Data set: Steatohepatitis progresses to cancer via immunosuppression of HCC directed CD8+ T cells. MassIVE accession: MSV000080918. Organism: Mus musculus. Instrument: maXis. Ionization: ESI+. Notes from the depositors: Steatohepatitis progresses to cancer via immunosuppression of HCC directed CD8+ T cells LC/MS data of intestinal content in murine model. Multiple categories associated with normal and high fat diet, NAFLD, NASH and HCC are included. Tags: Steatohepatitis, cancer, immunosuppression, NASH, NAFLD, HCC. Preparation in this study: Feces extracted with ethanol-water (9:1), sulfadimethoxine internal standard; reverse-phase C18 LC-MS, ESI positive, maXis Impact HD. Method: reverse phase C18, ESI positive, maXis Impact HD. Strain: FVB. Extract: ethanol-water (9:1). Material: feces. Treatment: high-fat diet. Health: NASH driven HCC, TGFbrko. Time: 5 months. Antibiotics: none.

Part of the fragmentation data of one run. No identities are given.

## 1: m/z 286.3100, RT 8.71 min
Mass       Rel. Int.
286.311    999
267.156    100
284.156    95
172.944    83
216.095    78
206.995    75
95.088     73
171.030    73
133.065    68
98.081     65

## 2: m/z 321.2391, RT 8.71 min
Mass       Rel. Int.
321.238    999
319.226    128
292.192    76
214.875    72
137.103    70
122.084    62
207.179    58
278.155    58
81.071     56
291.687    56

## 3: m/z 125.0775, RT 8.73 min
Mass       Rel. Int.
107.061    999
102.961    787
84.962     636

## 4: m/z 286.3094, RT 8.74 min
Mass       Rel. Int.
286.308    999
111.122    97
149.007    89
284.336    82
203.040    79
157.120    72
81.071     59
268.170    59
249.108    55
219.030    52

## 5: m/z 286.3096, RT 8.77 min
Mass       Rel. Int.
286.309    999
83.087     85
279.130    81
140.994    78
191.107    76
201.110    73
229.136    73
245.137    73
99.120     71
224.129    71

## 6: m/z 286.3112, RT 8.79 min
Mass       Rel. Int.
286.313    999
233.131    190
284.335    168
131.001    151
195.069    146
167.038    142
124.123    125
176.110    125
180.153    125
245.138    112

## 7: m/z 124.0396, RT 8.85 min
Mass       Rel. Int.
124.040    999
107.063    77

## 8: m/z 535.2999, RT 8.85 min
Mass       Rel. Int.
535.300    999
195.002    148
341.307    84
176.991    79
443.257    77
342.308    72
533.388    72
184.075    52
533.349    39
533.312    34

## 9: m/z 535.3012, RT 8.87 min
Mass       Rel. Int.
535.300    999
195.003    312
341.302    254
176.993    166
184.074    161
517.293    89
443.253    87
533.372    76
533.328    71
269.043    64

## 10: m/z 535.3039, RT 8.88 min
Mass       Rel. Int.
535.303    999
341.310    101
195.005    98
176.994    80
533.379    67
184.076    44
443.258    39
532.349    31
461.260    29
121.102    27

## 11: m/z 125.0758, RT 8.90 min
Mass       Rel. Int.
125.073    999
78.035     315
122.022    287
84.965     274
80.051     233

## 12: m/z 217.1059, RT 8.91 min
Mass       Rel. Int.
217.105    999
205.132    234
85.105     206
196.008    137
118.086    110
139.987    101
195.016    101
211.015    92
170.099    82
198.188    82

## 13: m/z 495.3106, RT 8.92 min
Mass       Rel. Int.
341.304    999
155.011    608
495.304    293
492.341    280
477.300    238
342.310    217
493.381    168
493.297    161
476.332    154
181.099    143

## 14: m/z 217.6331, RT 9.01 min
Mass       Rel. Int.
206.124    999
197.123    618
149.010    381
131.001    275
81.072     236
167.020    145
193.016    127
133.105    117
215.131    117
83.088     102

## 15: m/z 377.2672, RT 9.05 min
Mass       Rel. Int.
377.265    999
375.292    180
149.016    140
287.244    122
357.292    119
184.071    110
281.113    104
316.131    104
366.256    104
146.089    100

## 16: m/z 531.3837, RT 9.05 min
Mass       Rel. Int.
531.386    999
529.346    140
528.282    117
529.289    95
195.006    88
529.410    80
269.051    74
528.336    69
176.993    61
341.311    57

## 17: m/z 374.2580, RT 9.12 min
Mass       Rel. Int.
374.257    999
337.202    389
95.088     112
338.206    87
206.123    71
93.071     69
131.000    68
167.022    68
263.235    67
149.015    50

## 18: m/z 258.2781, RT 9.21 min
Mass       Rel. Int.
141.153    999
149.137    756
88.116     729
172.075    702
109.106    675
184.081    648
175.152    540
213.065    513
223.053    432
161.134    351

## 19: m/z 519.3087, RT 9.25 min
Mass       Rel. Int.
519.307    999
517.346    149
176.990    103
184.076    98
517.392    97
516.340    94
516.400    81
501.397    77
157.138    71
195.004    70

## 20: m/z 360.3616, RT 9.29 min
Mass       Rel. Int.
360.361    999
268.305    318
317.180    116
301.174    105
136.111    94
207.139    91
253.200    89
358.347    89
151.137    86
160.129    80

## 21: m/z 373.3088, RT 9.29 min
Mass       Rel. Int.
263.233    999
163.150    617
135.115    606
185.142    595
293.314    457
317.126    446
95.089     425
117.076    414
147.123    393
217.109    372

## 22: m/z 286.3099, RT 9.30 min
Mass       Rel. Int.
286.307    999
284.333    219
171.169    116
97.106     106
164.059    106
208.114    100
140.111    94
231.127    85
246.993    85
111.118    81

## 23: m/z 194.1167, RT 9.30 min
Mass       Rel. Int.
194.116    999
135.045    332
185.111    162
133.103    87
165.984    83
191.130    59
149.130    43

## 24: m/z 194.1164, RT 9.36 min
Mass       Rel. Int.
194.116    999
135.044    225
192.125    101
81.077     84
164.985    77
99.065     63
176.148    61
153.079    59
136.050    56
171.949    28

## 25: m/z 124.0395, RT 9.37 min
Mass       Rel. Int.
124.039    999
80.054     31

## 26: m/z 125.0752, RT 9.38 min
Mass       Rel. Int.
125.075    999
116.970    510
83.066     336

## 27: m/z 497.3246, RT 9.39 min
Mass       Rel. Int.
497.328    999
155.010    859
229.045    554
173.020    450
98.986     278
423.290    188
97.102     114
459.359    111
494.568    111
154.984    91

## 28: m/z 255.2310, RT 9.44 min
Mass       Rel. Int.
238.228    999
210.132    966
237.223    672
191.995    590
191.003    573
199.113    540
112.028    508
239.240    491
91.057     475
190.007    475

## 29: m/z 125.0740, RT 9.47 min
Mass       Rel. Int.
125.073    999
80.052     157
84.965     151
122.029    132

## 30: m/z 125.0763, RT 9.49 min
Mass       Rel. Int.
96.046     999
102.971    999
84.045     729
108.070    604
102.950    520
116.973    437
115.964    395
109.138    291

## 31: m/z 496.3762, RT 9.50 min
Mass       Rel. Int.
494.361    999
496.371    519
155.012    327
322.347    321
229.046    218
453.333    127
98.986     123
323.351    94
478.365    92
340.359    91

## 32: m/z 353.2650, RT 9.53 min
Mass       Rel. Int.
353.264    999
351.282    196
329.152    85
85.067     78
147.116    78
331.294    78
293.122    71
303.691    71
344.234    71
255.129    69

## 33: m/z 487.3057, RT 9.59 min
Mass       Rel. Int.
197.081    999
487.301    568
469.295    203
237.111    149
485.327    142
484.379    130
263.124    111
485.386    89
198.080    87
237.187    77

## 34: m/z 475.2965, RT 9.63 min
Mass       Rel. Int.
363.168    999
251.046    850
475.301    740
473.360    664
307.108    543
419.230    480
364.172    311
252.044    277
83.086     245
472.387    225

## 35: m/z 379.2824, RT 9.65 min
Mass       Rel. Int.
379.279    999
377.263    140
377.335    55
184.074    34
377.770    34
149.121    30
235.091    30
298.136    30
333.204    30
340.237    30

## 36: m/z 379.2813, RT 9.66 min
Mass       Rel. Int.
379.283    999
377.274    236
376.777    133
113.030    76
361.202    41
225.163    40
339.223    40
223.057    37
84.080     34
131.002    34

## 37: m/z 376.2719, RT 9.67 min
Mass       Rel. Int.
112.028    999
339.219    849
357.237    357
244.152    342
149.010    285
321.208    285
339.285    259
265.252    248
340.300    217
109.105    197

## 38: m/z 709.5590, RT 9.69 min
Mass       Rel. Int.
353.265    999
379.282    768
354.271    234
380.283    142
351.244    58
351.219    56
706.384    56
707.597    47
363.260    44
339.223    42

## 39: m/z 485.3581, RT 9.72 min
Mass       Rel. Int.
485.358    999
483.376    263
483.312    175
197.083    129
321.277    117
482.364    42
469.291    34
237.110    34
246.167    32
166.090    31

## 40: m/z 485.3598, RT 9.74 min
Mass       Rel. Int.
485.357    999
483.381    186
321.270    82
197.082    66
482.366    56
483.292    39
482.405    27
191.106    25
305.181    24
322.276    22

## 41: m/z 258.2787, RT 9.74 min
Mass       Rel. Int.
258.278    999
207.133    253
216.141    229
197.141    161
240.264    132
79.056     127
149.013    127
211.833    127
256.262    127
209.104    122

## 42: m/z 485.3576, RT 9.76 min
Mass       Rel. Int.
485.356    999
483.381    709
321.274    221
482.369    143
483.317    141
197.079    102
313.268    73
469.296    52
261.184    41
468.321    34

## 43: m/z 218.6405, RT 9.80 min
Mass       Rel. Int.
207.132    999
217.104    570
149.014    390
131.002    234
216.137    216
121.103    166
135.116    159
217.133    159
123.112    119
139.116    119

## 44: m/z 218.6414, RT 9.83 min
Mass       Rel. Int.
207.132    999
131.002    352
217.107    210
167.023    185
149.011    170
81.072     150
83.088     133
216.143    133
95.085     131
97.101     99

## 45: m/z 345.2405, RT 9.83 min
Mass       Rel. Int.
345.240    999
343.194    109
262.122    43
127.110    37
85.106     36
192.077    31
339.240    28
342.707    24
224.119    23
240.233    23

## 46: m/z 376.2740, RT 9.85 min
Mass       Rel. Int.
376.272    999
339.219    218
265.251    125
107.086    114
357.224    107
244.149    93
374.275    69
339.293    67
112.124    62
131.106    62

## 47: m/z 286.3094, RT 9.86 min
Mass       Rel. Int.
286.309    999
151.010    75
221.133    65
243.241    61
243.124    52
145.017    49
165.090    47
135.115    45
112.998    43
80.949     38

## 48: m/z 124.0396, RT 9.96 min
Mass       Rel. Int.
124.041    999
96.049     54
78.036     40

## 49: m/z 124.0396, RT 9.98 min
Mass       Rel. Int.
124.039    999
78.035     60

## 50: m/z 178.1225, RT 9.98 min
Mass       Rel. Int.
178.121    999
119.049    185
76.026     67
132.969    62
101.096    59
118.044    36

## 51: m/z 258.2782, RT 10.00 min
Mass       Rel. Int.
258.281    999
207.132    104
247.139    104
195.148    85
200.037    77
237.113    74
85.105     71
196.156    71
157.055    68
240.086    63

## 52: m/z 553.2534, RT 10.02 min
Mass       Rel. Int.
553.254    999
142.026    89
277.221    59
264.272    52
513.360    51
125.135    49
313.250    48
550.385    48
437.195    45
300.297    42

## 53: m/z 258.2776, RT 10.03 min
Mass       Rel. Int.
258.278    999
222.977    188
207.135    124
198.124    120
189.167    107
240.197    107
233.900    90

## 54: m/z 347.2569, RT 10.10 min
Mass       Rel. Int.
347.260    999
345.267    271
83.086     224
345.238    210
345.214    123
206.031    109
328.320    101
221.132    98
166.978    87
191.091    87

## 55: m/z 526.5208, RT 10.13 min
Mass       Rel. Int.
526.518    999
300.293    494
282.280    322
523.346    158
398.180    155
254.288    147
123.117    133
524.363    133
427.355    117
524.416    114

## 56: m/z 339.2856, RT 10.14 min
Mass       Rel. Int.
339.284    999
321.309    89
263.244    78
81.067     68
328.219    63
157.088    53
122.083    51
335.041    51
279.125    47
325.269    47

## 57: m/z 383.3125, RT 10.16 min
Mass       Rel. Int.
383.313    999
118.086    138
381.320    133
335.268    113
279.200    88
107.016    86
111.039    83
205.195    83
184.081    78
337.287    73

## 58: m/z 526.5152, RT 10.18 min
Mass       Rel. Int.
300.286    999
282.281    812
95.087     455
523.406    357
221.078    317
81.071     309
277.138    292
107.089    284
300.208    260
491.330    260

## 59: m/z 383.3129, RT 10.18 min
Mass       Rel. Int.
383.315    999
292.875    161
108.025    145
363.230    141
83.087     137
118.085    137
128.144    129
209.150    129
341.154    121
345.081    110

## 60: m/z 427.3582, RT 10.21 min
Mass       Rel. Int.
165.091    999
427.355    631
425.292    523
231.142    249
177.096    229
393.160    207
425.382    207
368.132    164
149.093    150
398.155    141

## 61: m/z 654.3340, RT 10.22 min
Mass       Rel. Int.
637.306    999
581.242    551
638.307    347
337.026    287
582.249    190
339.288    170
393.089    162
651.439    79
525.184    59
217.115    59

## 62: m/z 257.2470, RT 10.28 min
Mass       Rel. Int.
157.118    999
253.172    913
115.074    885
122.093    742
197.087    742
241.093    713
83.050     685
117.091    685
229.146    656
190.121    571

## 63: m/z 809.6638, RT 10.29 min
Mass       Rel. Int.
387.324    999
184.073    950
388.332    151
125.000    78
185.077    78
552.538    69
223.166    63
135.119    59
405.335    58
341.284    57

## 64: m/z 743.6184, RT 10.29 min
Mass       Rel. Int.
184.072    999
339.286    494
337.270    126
340.290    94
124.999    65
740.533    34
684.508    31
185.079    31

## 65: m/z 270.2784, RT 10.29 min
Mass       Rel. Int.
270.277    999
95.086     83
109.104    71
123.116    71
179.104    53
206.195    51
229.149    45
140.081    43
200.120    41
125.045    36

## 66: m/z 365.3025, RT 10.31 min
Mass       Rel. Int.
365.300    999
144.061    52
179.010    51
348.319    48
211.101    46
119.068    45
329.183    45
147.008    41
263.236    40
363.198    40

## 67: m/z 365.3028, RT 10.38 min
Mass       Rel. Int.
365.300    999
363.279    552
253.082    114
363.179    107
363.367    104
269.202    75
303.754    73
229.177    66
196.987    64
245.029    64

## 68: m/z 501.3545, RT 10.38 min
Mass       Rel. Int.
501.348    999
483.333    450
499.339    440
499.376    352
219.065    285
371.133    204
482.327    176
319.212    151
498.361    144
161.094    137

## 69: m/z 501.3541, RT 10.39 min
Mass       Rel. Int.
501.352    999
483.346    357
457.361    231
484.362    174
499.372    172
175.074    97
499.297    78
498.329    73
117.071    60
305.280    60

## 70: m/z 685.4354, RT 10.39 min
Mass       Rel. Int.
685.438    999
682.968    115
683.484    105
683.532    92
355.262    69
683.922    64
683.327    61
399.802    57
407.087    54
682.403    54

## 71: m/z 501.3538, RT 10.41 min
Mass       Rel. Int.
501.356    999
483.342    674
499.338    603
481.325    346
219.063    229
498.355    201
457.365    182
484.347    145
317.078    105
465.284    105

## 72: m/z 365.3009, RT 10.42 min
Mass       Rel. Int.
365.300    999
363.282    263
345.720    85
227.032    79
339.235    74
341.232    64
363.204    64
348.305    62
182.894    60
348.748    60

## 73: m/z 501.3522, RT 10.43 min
Mass       Rel. Int.
501.354    999
499.336    839
481.332    318
483.340    291
484.347    160
457.362    152
498.320    149
157.065    95
468.365    92
482.339    92

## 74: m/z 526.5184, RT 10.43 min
Mass       Rel. Int.
526.520    999
300.288    431
282.281    259
283.277    104
524.303    64
270.276    61
172.100    50
505.433    42
176.963    41
301.293    40

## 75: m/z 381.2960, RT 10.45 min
Mass       Rel. Int.
381.295    999
357.193    329
379.283    183
339.179    126
187.001    95
157.014    91
152.973    87
359.184    84
189.012    81
191.002    81

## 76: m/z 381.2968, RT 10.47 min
Mass       Rel. Int.
381.295    999
357.189    207
379.273    189
339.190    152
198.996    108
189.008    97
203.020    87
359.186    80
150.981    72
379.343    70

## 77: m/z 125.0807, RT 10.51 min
Mass       Rel. Int.
84.961     999
83.012     706
96.046     657
106.027    657
84.047     585

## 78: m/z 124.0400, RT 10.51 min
Mass       Rel. Int.
124.039    999
116.980    54

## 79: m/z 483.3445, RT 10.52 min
Mass       Rel. Int.
483.344    999
481.363    144
480.354    25
191.111    16
343.197    16
261.148    13
217.081    12
223.151    12
171.038    12
203.070    11

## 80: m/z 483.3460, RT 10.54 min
Mass       Rel. Int.
483.344    999
481.367    129
480.345    33
203.187    20
476.137    19
427.309    18
480.289    17
398.282    16
118.089    16
331.046    16

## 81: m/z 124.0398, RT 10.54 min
Mass       Rel. Int.
124.040    999
106.029    39

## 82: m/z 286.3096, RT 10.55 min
Mass       Rel. Int.
286.308    999
284.289    155
95.089     39
83.094     35
130.095    28
133.062    27
111.080    25
114.063    25
164.152    23
257.230    23

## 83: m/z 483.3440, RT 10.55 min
Mass       Rel. Int.
483.344    999
481.360    146
322.245    40
481.267    38
480.316    26
294.024    24
463.383    21
465.356    21
374.342    20
192.182    19

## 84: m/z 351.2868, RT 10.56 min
Mass       Rel. Int.
351.283    999
349.267    910
241.104    57
260.111    55
323.143    53
349.217    51
205.192    43
264.261    41
336.209    41
247.102    37

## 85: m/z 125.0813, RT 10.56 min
Mass       Rel. Int.
84.960     999
83.061     356
108.043    288

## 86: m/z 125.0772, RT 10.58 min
Mass       Rel. Int.
125.080    999
84.961     319
83.060     162
107.059    126
115.966    120

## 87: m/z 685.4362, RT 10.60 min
Mass       Rel. Int.
685.437    999
612.026    87
86.097     82
327.223    67
215.138    65
683.481    52
621.035    50
140.065    47
381.300    46
131.087    44

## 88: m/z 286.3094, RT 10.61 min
Mass       Rel. Int.
286.309    999
284.298    311
235.167    92
284.795    72
268.305    63
284.180    63
163.016    61
121.028    57
136.991    46
145.104    46

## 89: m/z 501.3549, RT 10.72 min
Mass       Rel. Int.
501.353    999
305.276    282
457.370    250
499.343    216
483.343    182
499.376    182
499.305    163
498.375    157
498.300    132
484.352    119

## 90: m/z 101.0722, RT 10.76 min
Mass       Rel. Int.
101.072    999
82.066     66

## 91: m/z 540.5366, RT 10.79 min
Mass       Rel. Int.
540.531    999
300.288    427
282.276    251
284.293    125
301.294    121
283.279    93
537.400    89
203.138    85
307.230    72
538.537    71

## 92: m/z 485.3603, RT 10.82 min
Mass       Rel. Int.
485.356    999
483.352    276
133.104    99
313.273    92
483.257    92
184.066    85
480.387    81
85.029     79
477.245    79
97.109     76

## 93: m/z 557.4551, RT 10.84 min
Mass       Rel. Int.
555.405    999
557.453    665
554.395    140
555.348    101
554.514    89
539.445    88
265.215    83
246.157    73
289.170    73
510.322    67

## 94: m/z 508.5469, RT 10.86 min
Mass       Rel. Int.
508.547    999
506.815    33
93.073     28
201.132    28
187.120    27
209.127    26
472.401    26
476.788    26
133.095    25
142.935    25

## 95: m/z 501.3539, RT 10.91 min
Mass       Rel. Int.
501.350    999
499.303    334
457.365    241
327.266    199
498.339    199
264.266    169
498.371    169
498.406    169
147.099    157
499.389    148

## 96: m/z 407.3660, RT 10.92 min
Mass       Rel. Int.
407.368    999
184.074    246
405.297    234
177.162    225
189.162    225
175.153    221
243.210    199
173.134    182
264.261    182
241.057    160

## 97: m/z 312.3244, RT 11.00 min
Mass       Rel. Int.
312.324    999
208.150    112
121.103    93
270.276    82
166.128    66
247.244    64
163.149    55
268.182    51
256.894    44
240.895    42

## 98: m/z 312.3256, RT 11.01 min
Mass       Rel. Int.
312.325    999
88.077     50
191.184    37
130.979    35
156.013    26
97.064     25
272.157    24
265.253    22
270.287    22
279.223    22

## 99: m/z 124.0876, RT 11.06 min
Mass       Rel. Int.
124.088    999
78.021     49
83.062     39
79.057     31

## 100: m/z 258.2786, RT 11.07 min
Mass       Rel. Int.
258.277    999
177.113    106
115.965    80
225.020    80
232.132    80
254.184    69
240.097    49

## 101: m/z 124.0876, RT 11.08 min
Mass       Rel. Int.
124.088    999
124.040    473
123.091    148
123.120    20

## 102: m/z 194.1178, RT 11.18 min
Mass       Rel. Int.
194.116    999
135.046    273
178.981    79
109.066    56

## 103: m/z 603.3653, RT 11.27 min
Mass       Rel. Int.
603.368    999
601.475    178
600.466    117
601.437    87
601.353    78
583.484    49
585.489    44
600.555    41
187.113    28
135.123    27

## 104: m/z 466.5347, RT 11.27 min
Mass       Rel. Int.
466.534    999
463.350    83
435.049    51
464.412    51
165.097    43
156.187    42
360.213    42
131.058    38
423.220    37
462.353    37

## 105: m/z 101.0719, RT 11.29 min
Mass       Rel. Int.
101.073    999
98.005     91

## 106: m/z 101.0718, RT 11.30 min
Mass       Rel. Int.
101.072    999
98.009     171
83.050     102
98.989     102

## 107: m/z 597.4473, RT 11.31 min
Mass       Rel. Int.
597.443    999
595.438    201
318.218    169
594.419    60
350.307    56
163.114    51
594.524    51
121.082    48
177.082    48
346.243    47

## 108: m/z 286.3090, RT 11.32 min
Mass       Rel. Int.
286.305    999
284.298    345
85.105     97
81.072     82
210.884    76
113.944    70
241.220    70
135.102    67
167.010    67
279.903    67

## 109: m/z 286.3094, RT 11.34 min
Mass       Rel. Int.
286.309    999
243.890    113
214.098    81
264.887    81
261.895    75
284.291    64
279.898    60
117.090    58
150.982    58
220.871    56

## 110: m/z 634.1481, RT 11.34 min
Mass       Rel. Int.
634.153    999
631.415    258
357.066    239
632.485    213
631.492    191
630.530    153
123.117    139
372.101    136
337.171    129
631.575    120

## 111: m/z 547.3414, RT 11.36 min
Mass       Rel. Int.
547.338    999
545.411    127
544.419    114
544.366    59
223.170    38
545.340    36
527.404    30
137.096    28
300.192    21
393.191    21

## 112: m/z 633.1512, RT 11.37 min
Mass       Rel. Int.
633.150    999
371.103    161
631.469    143
630.435    137
373.098    113
225.063    100
374.104    92
631.393    92
357.077    89
355.069    86

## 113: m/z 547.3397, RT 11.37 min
Mass       Rel. Int.
547.341    999
544.408    276
545.420    202
529.430    62
545.370    58
545.317    56
279.079    45
529.507    45
530.519    43
419.357    41

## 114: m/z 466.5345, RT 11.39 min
Mass       Rel. Int.
466.534    999
168.835    19
247.245    15
85.101     15
400.233    13
224.019    12
173.012    12
190.012    12
223.209    12
121.098    11

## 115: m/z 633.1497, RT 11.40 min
Mass       Rel. Int.
633.154    999
373.100    248
631.389    181
280.237    167
355.067    150
631.451    147
279.234    135
285.021    134
374.099    130
543.471    117

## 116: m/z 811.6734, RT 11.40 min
Mass       Rel. Int.
184.073    999
811.673    189
185.078    43
808.552    31

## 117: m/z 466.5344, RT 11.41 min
Mass       Rel. Int.
466.536    999
161.136    22
444.843    19
409.351    18
214.257    17
111.110    17
459.116    15
393.673    15
109.101    14
195.144    14

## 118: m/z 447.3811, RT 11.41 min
Mass       Rel. Int.
447.379    999
429.367    618
135.078    341
187.037    323
445.317    291
165.091    219
151.077    172
177.091    165
179.141    165
388.390    165
